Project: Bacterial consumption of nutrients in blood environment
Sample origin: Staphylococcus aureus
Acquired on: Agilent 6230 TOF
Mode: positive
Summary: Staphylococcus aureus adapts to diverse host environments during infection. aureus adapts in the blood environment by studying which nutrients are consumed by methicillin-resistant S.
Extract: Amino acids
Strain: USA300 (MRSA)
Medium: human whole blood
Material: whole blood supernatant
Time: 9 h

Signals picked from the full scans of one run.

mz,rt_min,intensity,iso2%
517.370,3.55,9.0e3,-
280.171,3.55,8.4e3,-
352.229,3.55,8.0e3,-
369.297,3.55,7.7e3,-
546.404,3.55,7.3e3,-
483.282,3.57,1.4e4,-
437.245,3.57,1.2e4,-
342.326,3.57,9.0e3,-
379.128,3.57,6.8e3,-
499.085,3.59,1.5e4,-
473.348,3.59,1.4e4,-
197.151,3.59,8.5e3,-
1001.373,3.59,7.2e3,-
466.328,3.59,6.8e3,-
561.398,3.59,6.7e3,-
273.170,3.60,1.2e4,-
386.175,3.60,1.2e4,-
485.069,3.60,7.3e3,-
385.163,3.62,1.3e4,-
314.306,3.62,9.9e3,-
331.211,3.64,1.1e4,-
415.302,3.64,7.4e3,-
429.324,3.65,2.1e4,-
453.215,3.65,1.3e4,-
439.385,3.65,7.8e3,-
385.296,3.67,1.8e4,-
277.100,3.67,7.1e3,-
165.112,3.70,1.3e4,-
319.241,3.70,1.1e4,-
452.387,3.72,9.0e3,-
157.137,3.72,8.2e3,-
705.273,3.72,6.9e3,-
487.363,3.74,2.7e4,-
881.361,3.74,1.4e4,-
273.172,3.74,1.3e4,-
142.949,3.74,1.1e4,-
262.910,3.74,1.0e4,-
619.440,3.74,9.0e3,-
385.300,3.75,1.8e4,-
99.091,3.75,1.4e4,-
